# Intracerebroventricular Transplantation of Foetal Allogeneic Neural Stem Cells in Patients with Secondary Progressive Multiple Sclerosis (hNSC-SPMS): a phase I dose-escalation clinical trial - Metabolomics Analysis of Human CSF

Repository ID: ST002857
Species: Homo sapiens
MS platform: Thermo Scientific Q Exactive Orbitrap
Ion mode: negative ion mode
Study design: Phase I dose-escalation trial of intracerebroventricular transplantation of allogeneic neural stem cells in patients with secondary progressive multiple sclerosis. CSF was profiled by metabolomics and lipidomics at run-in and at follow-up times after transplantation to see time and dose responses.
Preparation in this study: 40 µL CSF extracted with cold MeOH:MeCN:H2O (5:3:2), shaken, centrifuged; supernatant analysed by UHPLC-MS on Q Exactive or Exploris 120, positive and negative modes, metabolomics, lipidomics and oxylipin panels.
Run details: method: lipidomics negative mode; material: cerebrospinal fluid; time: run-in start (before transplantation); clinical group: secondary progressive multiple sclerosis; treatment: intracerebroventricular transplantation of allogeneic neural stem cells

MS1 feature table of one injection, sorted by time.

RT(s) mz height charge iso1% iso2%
30 146.0714 3.0e4 - - -
30 268.1670 1.4e4 - - -
30 321.1198 2.8e4 - - -
30 167.1181 1.3e4 - - -
30 242.1045 1.1e4 - - -
30 282.1826 1.0e4 - - -
31 167.0818 7.1e4 - - -
31 140.8413 1.6e4 - - -
31 317.0371 1.3e4 - - -
31 150.9879 7.3e4 - - -
31 164.8184 1.9e4 - - -
31 319.1780 1.0e4 - - -
31 161.0824 9.7e3 - - -
32 209.0667 4.0e4 - - -
32 152.9672 2.4e4 - - -
32 228.1142 1.2e4 - - -
32 192.1024 1.1e4 - - -
32 298.1775 1.0e4 - - -
32 225.0617 8.8e4 - - -
32 260.1407 3.1e4 - - -
32 165.2610 2.4e4 - - -
32 223.3753 2.4e4 - - -
32 243.0358 2.3e4 - - -
32 191.1013 1.0e4 - - -
32 821.0033 1.0e4 - - -
32 299.1515 1.0e4 - - -
32 191.1283 9.0e3 - - -
33 242.0379 3.2e4 - - -
33 243.1350 1.3e4 - - -
33 226.0613 1.2e4 - - -
33 226.0291 1.2e4 - - -
33 301.1444 8.8e3 - - -
33 305.0315 5.4e4 - - -
33 247.0313 2.3e4 - - -
33 207.0882 1.3e4 - - -
33 258.1250 1.1e4 - - -
33 186.0666 1.0e4 - - -
33 163.0505 9.4e3 - - -
33 255.1251 7.5e3 - - -
34 282.9951 1.4e4 - - -
34 204.9400 1.1e4 - - -
34 433.0192 9.2e3 - - -
34 270.2159 9.1e3 - - -
34 214.1085 9.1e3 - - -
35 181.0351 3.6e4 - - -
35 182.1180 1.0e4 - - -
35 200.9033 8.4e3 - - -
36 143.9904 1.7e4 - - -
36 191.1284 1.2e4 - - -
36 137.0346 1.2e4 - - -
36 209.1041 1.0e4 - - -
36 173.1176 1.0e4 - - -
36 201.1241 9.2e3 - - -
36 225.1355 8.1e3 - - -
36 507.1216 1.9e4 - - -
36 165.0773 1.1e4 - - -
36 265.1310 1.0e4 - - -
36 253.1196 9.3e3 - - -
36 169.0862 9.3e3 - - -
36 308.1983 8.9e3 - - -
36 288.1470 1.0e4 - - -
36 187.0977 8.4e3 - - -
37 240.1355 1.6e4 - - -
37 222.0884 9.4e3 - - -
37 281.1511 1.2e4 - - -
37 133.0508 8.2e3 - - -
37 200.0930 8.0e3 - - -
37 251.1153 7.1e3 - - -
37 372.0668 7.1e3 - - -
38 221.0930 1.0e4 - - -
38 508.1206 1.0e4 - - -
38 291.1468 1.2e4 - - -
39 232.1554 9.6e3 - - -
39 215.1399 9.6e3 - - -
39 282.1827 9.5e3 - - -
39 207.0772 9.0e3 - - -
39 470.9963 8.2e3 - - -
39 281.2490 8.6e3 - - -
39 400.9987 8.2e3 - - -
39 230.0934 7.7e3 - - -
39 159.8930 5.6e4 - - -
39 302.1624 1.1e4 - - -
39 161.0824 1.0e4 - - -
39 216.0888 8.2e3 - - -
39 229.1556 7.3e3 - - -
40 182.1010 1.1e4 - - -
40 257.1407 9.4e3 - - -
40 281.1874 9.4e3 - - -
40 226.1560 9.2e3 - - -
40 274.1314 7.8e3 - - -
40 210.0881 7.3e3 - - -
40 173.0825 1.6e4 - - -
41 187.0619 1.1e4 - - -
41 259.0830 9.9e3 - - -
41 374.0455 8.8e3 - - -
42 128.0341 8.2e3 - - -
42 244.1554 9.3e3 - - -
42 351.0163 8.9e3 - - -
42 229.1191 8.7e3 - - -
42 198.0880 7.9e3 - - -
43 288.1820 1.1e4 - - -
43 303.1466 9.2e3 - - -
43 222.0884 8.4e3 - - -
43 237.1438 7.7e3 - - -
43 198.9050 1.3e4 - - -
43 294.1463 1.1e4 - - -
43 265.1310 1.0e4 - - -
43 282.1827 9.3e3 - - -
43 212.0933 9.2e3 - - -
43 257.2396 9.1e3 - - -
43 303.1830 8.5e3 - - -
44 143.0815 1.3e4 - - -
44 217.0980 1.3e4 - - -
44 290.1626 9.6e3 - - -
44 151.0697 9.5e3 - - -
44 190.0617 9.4e3 - - -
44 202.1444 8.9e3 - - -
44 238.8918 8.4e3 - - -
44 285.1360 8.0e3 - - -
44 148.0870 7.8e3 - - -
44 333.1936 7.4e3 - - -
44 241.1095 1.4e4 - - -
44 178.0868 1.2e4 - - -
44 242.1045 1.0e4 - - -
44 508.1210 9.0e3 - - -
44 314.9690 8.9e3 - - -
44 251.1151 8.4e3 - - -
44 225.1355 7.6e3 - - -
45 162.8926 8.5e4 - - -
45 231.1138 1.1e4 - - -
45 271.1667 9.7e3 - - -
45 246.1357 9.5e3 - - -
45 158.8922 3.1e4 - - -
45 201.0776 1.5e4 - - -
45 191.1013 1.0e4 - - -
45 315.1928 8.2e3 - - -
45 203.0822 8.1e3 - - -
45 146.0237 8.0e3 - - -
45 156.8939 4.9e4 - - -
45 176.0922 1.5e4 - - -
45 198.0774 1.2e4 - - -
45 158.0353 9.8e3 - - -
45 201.1240 9.3e3 - - -
45 319.1777 9.1e3 - - -
45 226.1085 8.9e3 - - -
45 242.1509 8.8e3 - - -
45 183.0667 8.7e3 - - -
45 211.1336 8.2e3 - - -
45 286.1314 7.8e3 - - -
46 327.1930 8.4e3 - - -
47 277.1310 9.2e3 - - -
47 169.0862 8.8e3 - - -
47 160.8918 5.7e4 - - -
47 161.8932 3.4e4 - - -
47 164.8946 3.4e4 - - -
47 230.1301 1.0e4 - - -
47 246.1249 3.1e4 - - -
47 134.0600 1.1e4 - - -
47 209.1041 1.0e4 - - -
47 191.1283 9.9e3 - - -
47 177.0856 9.5e3 - - -
47 146.0350 8.8e3 - - -
47 237.1438 7.5e3 - - -
48 150.0663 1.1e5 - - -
48 127.0865 4.1e4 - - -
48 189.0664 8.8e3 - - -
48 313.1776 7.8e3 - - -
48 177.9675 7.5e3 - - -
48 242.2207 1.4e4 - - -
48 204.9400 1.1e4 - - -
48 252.1719 9.0e3 - - -
48 746.1384 8.2e3 - - -
48 208.0976 7.7e3 - - -
49 156.0769 8.2e3 - - -
49 524.1356 8.2e3 - - -
49 276.1468 7.9e3 - - -
49 237.0439 9.2e3 - - -
49 210.0881 9.0e3 - - -
49 186.0776 8.9e3 - - -
49 183.1020 7.3e3 - - -
50 194.1294 1.0e4 - - -
50 200.0823 2.0e4 - - -
50 178.0615 1.6e4 - - -
50 131.0353 1.4e4 - - -
50 160.0871 1.3e4 - - -
50 270.1360 1.3e4 - - -
50 150.0744 1.1e4 - - -
50 133.0508 9.8e3 - - -
50 247.1453 9.0e3 - - -
50 219.0885 1.1e4 - - -
50 206.9057 1.0e4 - - -
50 333.1937 9.4e3 - - -
50 285.1359 8.0e3 - - -
51 160.0508 1.5e4 - - -
51 301.0604 9.9e3 - - -
51 173.1037 8.9e3 - - -
51 232.1554 8.8e3 - - -
51 400.9988 8.8e3 - - -
51 200.1733 8.1e3 - - -
51 372.0660 8.1e3 - - -
